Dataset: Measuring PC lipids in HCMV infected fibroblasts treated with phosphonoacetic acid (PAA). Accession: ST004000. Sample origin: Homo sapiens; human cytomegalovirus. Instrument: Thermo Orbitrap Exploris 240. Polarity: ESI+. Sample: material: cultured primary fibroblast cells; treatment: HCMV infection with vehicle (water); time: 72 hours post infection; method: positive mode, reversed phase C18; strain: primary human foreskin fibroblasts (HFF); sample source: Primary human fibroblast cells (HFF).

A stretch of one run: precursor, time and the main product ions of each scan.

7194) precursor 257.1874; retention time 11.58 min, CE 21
mz: 257.188 227.750 212.192 198.889 198.877 196.005 195.012 88.076 65.087 54.997
rel_int: 100 1 1 1 1 1 4 1 1 1

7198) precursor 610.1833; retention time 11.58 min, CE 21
mz: 610.183 537.535 460.922 393.785 355.069 346.103 299.061 281.050 239.094 217.952
rel_int: 100 20 10 11 71 12 12 10 9 9

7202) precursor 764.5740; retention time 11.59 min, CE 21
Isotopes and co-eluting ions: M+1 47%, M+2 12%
mz: 764.574 663.453 607.391 102.128
rel_int: 38 1 1 100

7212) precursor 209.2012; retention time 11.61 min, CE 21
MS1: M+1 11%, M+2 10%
mz: 209.201 167.034 149.023
rel_int: 100 1 5

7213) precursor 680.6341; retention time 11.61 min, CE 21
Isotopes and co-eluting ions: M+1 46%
mz: 663.446 250.118 162.119 96.121 94.864 88.112
rel_int: 40 34 29 27 37 100

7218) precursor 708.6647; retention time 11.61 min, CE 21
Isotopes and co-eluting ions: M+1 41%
mz: 265.895 252.063 137.885 88.112
rel_int: 18 24 20 100

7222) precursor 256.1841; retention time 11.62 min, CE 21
mz: 256.184 194.009 125.107 88.076
rel_int: 100 5 1 1

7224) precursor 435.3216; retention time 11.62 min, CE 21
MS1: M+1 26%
mz: 435.324 273.282 232.875 168.877 132.843 94.118 63.920
rel_int: 100 34 38 29 32 31 34

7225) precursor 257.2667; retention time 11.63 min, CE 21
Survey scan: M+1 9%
mz: 257.267 255.060 202.066 196.006 195.012
rel_int: 100 1 1 2 1

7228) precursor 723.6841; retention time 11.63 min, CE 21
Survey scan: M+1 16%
mz: 664.455 608.394 607.389 552.330 266.151 102.128
rel_int: 100 87 21 57 20 62

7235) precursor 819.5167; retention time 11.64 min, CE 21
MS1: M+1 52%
mz: 713.457 564.050 512.280 459.358 156.175 156.138
rel_int: 50 47 43 47 100 50

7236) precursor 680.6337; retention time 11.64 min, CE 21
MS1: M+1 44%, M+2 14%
mz: 340.763 304.011 271.147 202.954 173.039 162.110 100.092 88.112 81.938
rel_int: 46 42 44 51 50 49 46 100 43

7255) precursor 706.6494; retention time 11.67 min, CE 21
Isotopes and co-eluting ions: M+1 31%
mz: 507.396 468.402 408.281 305.353 261.870 250.977 243.252 184.074 155.171
rel_int: 46 49 44 51 46 53 45 100 43

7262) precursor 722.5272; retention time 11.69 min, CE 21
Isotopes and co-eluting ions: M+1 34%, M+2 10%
mz: 722.526 704.505 663.453 607.391 551.328 495.264 470.251 404.394 200.175
rel_int: 100 2 27 28 19 12 2 2 2

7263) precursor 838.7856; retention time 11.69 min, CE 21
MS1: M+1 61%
mz: 838.785 581.445 566.887 536.445 499.494 496.687 240.937 158.964
rel_int: 100 2 2 2 2 2 2 4

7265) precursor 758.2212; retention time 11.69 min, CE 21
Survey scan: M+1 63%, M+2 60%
mz: 758.221 503.109 429.090 415.037 359.029 355.069 299.062 281.051 184.073 149.045
rel_int: 100 14 19 16 15 16 31 11 19 9

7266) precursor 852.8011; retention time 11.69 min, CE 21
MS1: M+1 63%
mz: 852.802 265.733 184.073 169.934
rel_int: 100 4 5 5

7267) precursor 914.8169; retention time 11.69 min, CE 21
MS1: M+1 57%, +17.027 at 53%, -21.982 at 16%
mz: 914.820 555.192 320.097 231.954 184.072 180.232 144.188 131.160
rel_int: 100 5 5 5 5 5 5 4

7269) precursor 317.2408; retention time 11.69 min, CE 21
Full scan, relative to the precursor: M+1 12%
mz: 299.161 263.859 250.870 174.881 144.022 137.840 102.128 75.938
rel_int: 23 15 14 15 13 14 100 16

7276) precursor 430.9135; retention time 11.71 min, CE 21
mz: 430.914 361.024 217.915 165.185 158.964 98.984 84.937 70.018 64.978 60.081
rel_int: 19 3 3 3 100 7 3 3 10 9

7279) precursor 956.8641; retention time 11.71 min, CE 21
mz: 956.869 695.358 641.816 464.353 363.420 358.391 314.040 184.074 142.884 102.128
rel_int: 61 5 5 6 5 5 4 13 4 100

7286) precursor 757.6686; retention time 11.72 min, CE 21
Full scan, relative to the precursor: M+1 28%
mz: 757.669 429.089 415.036 359.028 355.070 299.062 281.052 239.094 221.084 184.074
rel_int: 100 26 31 30 35 53 31 16 17 20

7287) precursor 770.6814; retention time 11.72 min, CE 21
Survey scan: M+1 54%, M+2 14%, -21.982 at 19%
mz: 770.680 579.370 529.603 396.333 393.386 353.923 229.779 158.964 135.956 102.128
rel_int: 100 10 10 12 10 10 11 11 10 13

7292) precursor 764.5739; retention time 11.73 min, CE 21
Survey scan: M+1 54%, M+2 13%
mz: 764.573 663.454 607.392 102.128
rel_int: 37 1 1 100

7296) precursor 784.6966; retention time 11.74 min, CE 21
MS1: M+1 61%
mz: 784.698 456.322 375.390 207.174 202.089 196.921 184.073 174.091 124.029 88.112
rel_int: 19 2 2 2 4 2 8 2 2 100

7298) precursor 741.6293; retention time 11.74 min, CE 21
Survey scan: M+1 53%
mz: 657.257 588.296 324.213 119.027 102.923
rel_int: 88 86 100 87 85

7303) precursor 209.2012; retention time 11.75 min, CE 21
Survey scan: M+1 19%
mz: 209.201 149.023
rel_int: 100 4

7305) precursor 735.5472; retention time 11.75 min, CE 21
mz: 735.547 607.389 559.171 441.874 433.818 314.266 184.073 145.980 133.940 120.848
rel_int: 100 3 2 2 3 2 3 2 2 2

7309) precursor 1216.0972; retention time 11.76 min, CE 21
mz: 1216.094 878.701 619.541 602.728 572.430 547.563 465.004 420.405 251.988 251.198
rel_int: 52 6 100 6 6 5 6 6 6 11

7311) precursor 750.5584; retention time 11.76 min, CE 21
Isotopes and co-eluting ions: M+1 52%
mz: 750.558 663.455 607.393 551.326 88.112
rel_int: 59 1 1 1 100

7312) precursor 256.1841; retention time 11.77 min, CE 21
mz: 256.184 194.009 125.107 88.076
rel_int: 100 5 1 1

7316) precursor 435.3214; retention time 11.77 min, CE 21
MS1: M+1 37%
mz: 435.325 280.738 275.155 128.906 66.082
rel_int: 100 37 29 30 32

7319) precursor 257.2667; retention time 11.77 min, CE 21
mz: 257.267 241.253 222.038 196.005 195.013 186.955 111.094
rel_int: 100 1 1 2 2 1 1

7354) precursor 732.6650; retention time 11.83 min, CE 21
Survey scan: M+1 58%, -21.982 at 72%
mz: 732.665 626.936 527.266 263.190 184.073 179.793
rel_int: 74 14 13 13 100 12

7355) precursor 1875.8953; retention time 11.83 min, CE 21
mz: 1597.270 1291.629 1097.091 714.762 284.063 214.437 176.577 162.540
rel_int: 93 98 91 97 82 98 100 94

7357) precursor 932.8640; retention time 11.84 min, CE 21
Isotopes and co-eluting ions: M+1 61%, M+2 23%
mz: 932.865 103.131 102.128
rel_int: 43 1 100

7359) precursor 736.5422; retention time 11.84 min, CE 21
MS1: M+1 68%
mz: 736.543 663.455 641.280 607.391 551.328 495.264 296.987 239.882 211.827
rel_int: 100 13 3 18 6 4 3 3 3

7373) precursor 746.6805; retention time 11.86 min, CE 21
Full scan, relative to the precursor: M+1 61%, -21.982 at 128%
mz: 746.684 605.551 251.194 184.073 171.004 145.105
rel_int: 67 36 26 100 29 28

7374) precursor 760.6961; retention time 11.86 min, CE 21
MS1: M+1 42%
mz: 415.038 359.029 357.067 355.070 299.062 221.085 184.073 149.045 88.112 80.948
rel_int: 6 6 8 6 12 7 100 9 77 7

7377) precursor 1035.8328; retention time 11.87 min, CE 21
mz: 1035.841 909.168 741.503 667.338 464.723 413.266 202.066 194.963 121.883
rel_int: 7 7 6 6 6 100 6 7 6

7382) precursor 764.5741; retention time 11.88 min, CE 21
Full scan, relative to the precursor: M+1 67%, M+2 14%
mz: 764.574 663.456 102.128
rel_int: 34 1 100

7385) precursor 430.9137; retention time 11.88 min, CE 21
mz: 430.915 416.950 347.908 294.941 274.054 164.961 158.964 64.977 60.081 59.906
rel_int: 14 3 3 4 3 3 100 11 8 3

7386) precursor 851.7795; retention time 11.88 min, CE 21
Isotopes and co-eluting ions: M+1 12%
mz: 851.780 605.542 580.529 579.524 578.517 577.510 576.507 552.498 551.494 550.491
rel_int: 100 9 17 22 24 26 7 21 29 23

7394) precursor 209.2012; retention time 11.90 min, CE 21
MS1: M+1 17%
mz: 209.201 149.023
rel_int: 100 4

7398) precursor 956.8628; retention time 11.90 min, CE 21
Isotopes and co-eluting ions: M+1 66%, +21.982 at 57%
mz: 956.871 758.755 561.827 528.931 439.310 250.026 184.073 102.128
rel_int: 56 5 5 4 4 5 12 100

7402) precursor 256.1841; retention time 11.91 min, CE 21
mz: 256.184 194.009 125.107
rel_int: 100 5 1

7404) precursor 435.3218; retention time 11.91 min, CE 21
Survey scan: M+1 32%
mz: 435.326 371.952 141.940 64.991
rel_int: 100 47 42 47

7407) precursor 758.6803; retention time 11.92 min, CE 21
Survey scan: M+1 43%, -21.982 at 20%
mz: 758.678 503.107 429.089 415.035 359.028 355.069 299.062 281.050 184.074 149.045
rel_int: 100 38 38 45 46 40 94 52 54 37

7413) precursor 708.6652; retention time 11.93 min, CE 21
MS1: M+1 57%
mz: 708.664 253.400 194.035 96.745
rel_int: 100 23 24 23

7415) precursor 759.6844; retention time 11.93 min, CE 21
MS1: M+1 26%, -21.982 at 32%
mz: 759.682 429.089 356.070 355.070 300.063 299.061 281.051 203.085 184.073 149.045
rel_int: 100 26 30 33 28 98 47 65 95 37

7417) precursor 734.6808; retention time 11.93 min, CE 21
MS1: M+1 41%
mz: 734.680 366.247 351.778 203.037 200.993 184.073
rel_int: 100 15 15 13 16 95

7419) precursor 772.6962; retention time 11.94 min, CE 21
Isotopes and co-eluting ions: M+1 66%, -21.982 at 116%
mz: 772.697 476.884 394.421 387.175 356.925 303.313 239.095 184.074 102.141
rel_int: 100 31 34 32 33 30 39 72 32

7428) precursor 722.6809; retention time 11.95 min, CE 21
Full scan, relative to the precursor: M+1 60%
mz: 664.456 663.454 607.391 552.331 551.328 532.470 495.265 412.498 354.249 353.244
rel_int: 19 100 69 9 54 6 26 7 28 32

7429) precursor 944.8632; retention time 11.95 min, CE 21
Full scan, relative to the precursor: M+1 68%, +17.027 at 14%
mz: 944.863 752.808 694.034 435.045 102.127
rel_int: 100 3 3 2 5

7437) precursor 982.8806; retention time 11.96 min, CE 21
mz: 982.880 832.156 649.836 200.179 184.074 160.903
rel_int: 100 4 5 4 13 4

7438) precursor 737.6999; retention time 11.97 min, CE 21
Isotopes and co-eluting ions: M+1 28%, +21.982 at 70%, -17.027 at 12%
mz: 737.702 664.455 566.892 552.331 483.060 281.194 257.012 159.039 89.116 88.112
rel_int: 7 17 5 7 6 5 6 5 7 100

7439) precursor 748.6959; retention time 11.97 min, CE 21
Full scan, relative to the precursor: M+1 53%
mz: 748.696 649.073 603.234 577.704 514.501 303.922 211.826 184.074 102.128 88.112
rel_int: 73 40 41 43 45 41 43 44 48 100

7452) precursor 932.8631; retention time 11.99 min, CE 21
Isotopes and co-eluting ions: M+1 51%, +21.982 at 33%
mz: 932.862 734.711 557.491 557.434 253.856 123.150 103.131 102.128
rel_int: 79 2 2 2 2 2 3 100

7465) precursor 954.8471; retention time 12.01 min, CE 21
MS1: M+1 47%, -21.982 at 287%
mz: 642.015 184.073 183.186 170.962 135.048 115.129
rel_int: 68 100 57 60 55 58

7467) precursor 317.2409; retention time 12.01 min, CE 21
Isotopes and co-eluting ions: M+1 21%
mz: 160.204 102.128 79.952 58.998 51.073
rel_int: 12 100 13 11 13

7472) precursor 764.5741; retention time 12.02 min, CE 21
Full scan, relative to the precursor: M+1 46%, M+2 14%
mz: 764.574 663.454 607.392 102.128
rel_int: 39 1 1 100

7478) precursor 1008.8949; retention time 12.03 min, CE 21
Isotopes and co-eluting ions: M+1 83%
mz: 1008.895 590.066 389.962 204.016 195.939
rel_int: 100 4 4 4 4

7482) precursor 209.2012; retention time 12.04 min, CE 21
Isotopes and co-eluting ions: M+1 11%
mz: 209.201 167.034 149.023
rel_int: 100 1 5

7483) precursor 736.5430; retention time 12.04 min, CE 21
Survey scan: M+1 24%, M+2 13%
mz: 736.542 663.447 607.391 551.330 495.266 480.062 451.432 429.084 265.973 88.112
rel_int: 100 13 11 10 6 3 3 3 3 19

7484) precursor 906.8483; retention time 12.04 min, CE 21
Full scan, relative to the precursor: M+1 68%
mz: 906.848 548.140 429.085 355.070 283.700 281.051 213.771 140.837 138.078 102.128
rel_int: 100 9 13 15 8 12 9 8 8 28

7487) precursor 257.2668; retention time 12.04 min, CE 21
mz: 257.267 198.238 196.006 195.013 194.010 103.104 88.076
rel_int: 100 1 1 2 1 1 1

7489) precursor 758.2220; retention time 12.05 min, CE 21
mz: 758.221 503.108 429.089 415.036 359.028 299.062 281.051 221.085 184.073 149.045
rel_int: 100 12 8 11 16 29 14 9 13 9

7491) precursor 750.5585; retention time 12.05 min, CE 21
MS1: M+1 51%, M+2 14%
mz: 750.558 607.389 102.128 88.112
rel_int: 55 1 4 100

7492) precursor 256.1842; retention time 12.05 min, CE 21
mz: 256.184 194.009 88.076
rel_int: 100 4 1

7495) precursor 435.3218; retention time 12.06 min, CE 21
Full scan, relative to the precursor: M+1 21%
mz: 435.325 390.440 203.197 78.937 75.950 70.933 50.952
rel_int: 100 26 25 26 23 27 22

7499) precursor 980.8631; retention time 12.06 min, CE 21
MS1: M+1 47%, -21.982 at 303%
mz: 980.870 952.949 736.774 703.309 430.005 171.076 159.846 102.128
rel_int: 100 7 7 7 7 8 7 12

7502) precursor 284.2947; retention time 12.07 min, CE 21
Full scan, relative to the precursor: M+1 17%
mz: 284.295 284.056
rel_int: 100 1

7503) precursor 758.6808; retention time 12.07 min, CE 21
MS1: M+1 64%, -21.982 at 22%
mz: 758.680 429.088 415.038 359.028 355.069 341.018 299.061 281.051 184.073 149.045
rel_int: 86 44 54 59 54 57 100 58 46 43

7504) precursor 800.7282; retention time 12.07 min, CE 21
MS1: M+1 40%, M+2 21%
mz: 800.727 458.990 426.512 277.760 265.939 243.077 174.190 111.129 102.128 85.101
rel_int: 9 2 2 2 2 2 2 2 100 3

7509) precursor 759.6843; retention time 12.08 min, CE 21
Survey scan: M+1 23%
mz: 759.681 504.107 416.037 359.028 300.062 299.062 281.050 203.086 184.073 149.045
rel_int: 57 33 44 45 38 84 67 67 100 35

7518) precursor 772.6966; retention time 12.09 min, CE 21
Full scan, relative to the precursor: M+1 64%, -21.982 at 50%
mz: 772.690 368.904 356.326 272.758 221.084 203.085 184.073 184.055 102.128 84.949
rel_int: 33 15 17 16 24 100 23 15 16 15

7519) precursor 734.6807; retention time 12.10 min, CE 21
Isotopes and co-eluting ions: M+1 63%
mz: 734.680 705.677 533.497 373.693 227.877 184.074
rel_int: 100 18 15 15 16 59

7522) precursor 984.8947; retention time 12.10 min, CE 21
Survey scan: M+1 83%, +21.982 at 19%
mz: 984.896 854.350 367.400 264.020 222.757 184.073 130.922 125.851
rel_int: 100 3 3 3 3 4 4 3

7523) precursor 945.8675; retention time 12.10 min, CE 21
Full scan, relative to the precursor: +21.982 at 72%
mz: 694.084 455.015 398.873 178.218 151.938 102.128
rel_int: 2 2 2 2 2 100

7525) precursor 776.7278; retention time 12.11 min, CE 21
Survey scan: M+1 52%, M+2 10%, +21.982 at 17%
mz: 776.731 367.264 206.003 188.241 186.027 152.808 133.085 102.128 98.067 85.101
rel_int: 6 3 3 3 3 3 3 100 3 4

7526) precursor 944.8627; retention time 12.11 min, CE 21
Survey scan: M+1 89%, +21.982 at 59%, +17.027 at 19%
mz: 944.857 642.197 360.241 308.972 123.958
rel_int: 100 4 4 4 4

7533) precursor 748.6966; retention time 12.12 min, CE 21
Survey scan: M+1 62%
mz: 748.695 438.861
rel_int: 100 68

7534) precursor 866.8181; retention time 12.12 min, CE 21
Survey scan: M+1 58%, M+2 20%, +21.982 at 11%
mz: 866.817 566.625 343.131 212.072 128.100 122.003 115.124
rel_int: 100 1 1 1 1 1 1

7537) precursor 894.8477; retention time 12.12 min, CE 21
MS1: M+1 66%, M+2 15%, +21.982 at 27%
mz: 894.850 678.178 427.402 308.195 217.765 103.852
rel_int: 100 2 2 2 2 2

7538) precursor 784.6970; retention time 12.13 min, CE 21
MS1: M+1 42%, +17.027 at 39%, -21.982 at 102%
mz: 784.696 692.448 582.022 394.299 184.073 92.868
rel_int: 100 33 39 36 88 29

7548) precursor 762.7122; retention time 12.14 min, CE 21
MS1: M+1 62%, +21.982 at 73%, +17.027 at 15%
mz: 762.713 636.209 577.518 419.711 187.800 187.063 185.077 184.074 88.112 85.009
rel_int: 17 7 17 10 8 8 9 16 100 7

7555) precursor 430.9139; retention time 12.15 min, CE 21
mz: 430.916 262.853 206.921 158.964 143.084 64.977 60.081
rel_int: 16 3 3 100 3 17 8

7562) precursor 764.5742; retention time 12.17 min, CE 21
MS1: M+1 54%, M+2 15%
mz: 764.574 663.451 102.128
rel_int: 34 1 100

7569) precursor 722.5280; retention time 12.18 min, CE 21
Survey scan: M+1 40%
mz: 722.526 663.452 607.391 551.329 495.266 283.313 256.203
rel_int: 100 31 27 20 9 2 2

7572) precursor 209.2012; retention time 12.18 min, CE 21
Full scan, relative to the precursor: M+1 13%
mz: 209.201 167.034 149.023
rel_int: 100 1 4

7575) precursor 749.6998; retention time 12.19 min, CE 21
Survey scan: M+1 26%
mz: 663.449 633.693 609.393 340.906 337.721 108.016 102.128 88.112 82.900
rel_int: 2 1 1 2 1 1 2 100 1

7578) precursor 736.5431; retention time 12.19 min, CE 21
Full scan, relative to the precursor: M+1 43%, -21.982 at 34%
mz: 736.542 663.452 607.390 551.327 495.264 199.969 188.244 79.952
rel_int: 100 20 15 8 4 3 3 3

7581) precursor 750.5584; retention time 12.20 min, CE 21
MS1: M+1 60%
mz: 750.558 663.454 607.391 88.112
rel_int: 57 1 1 100

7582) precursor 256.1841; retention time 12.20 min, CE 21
mz: 256.184 194.009 125.107 88.076
rel_int: 100 5 1 1

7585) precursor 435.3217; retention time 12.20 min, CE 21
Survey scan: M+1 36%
mz: 435.324 378.449 312.912 257.061 208.081 172.795 65.908 51.948
rel_int: 100 37 31 32 26 31 28 33

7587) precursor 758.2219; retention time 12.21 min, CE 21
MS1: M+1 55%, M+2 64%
mz: 758.221 503.106 429.088 415.037 359.027 355.069 341.018 299.061 281.051 184.073
rel_int: 100 12 13 15 13 12 7 25 14 17

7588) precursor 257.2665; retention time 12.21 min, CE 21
mz: 257.267 195.013 149.133
rel_int: 100 2 1

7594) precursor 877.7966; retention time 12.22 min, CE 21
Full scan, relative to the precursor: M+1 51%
mz: 877.803 604.537 603.534 579.525 578.522 577.519 550.487 265.253 109.101 95.085
rel_int: 100 25 14 2 59 34 2 4 2 3

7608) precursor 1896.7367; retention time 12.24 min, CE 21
mz: 1274.165 1273.161 1272.158 705.614 649.581 648.577 647.573 369.351 280.233 279.229
rel_int: 7 84 41 1 2 53 100 2 2 14

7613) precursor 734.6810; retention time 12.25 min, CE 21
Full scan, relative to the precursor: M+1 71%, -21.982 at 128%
mz: 734.681 722.013 567.131 539.627 485.278 399.156 382.404 219.213 184.073 155.180
rel_int: 60 55 54 50 50 56 49 49 100 52
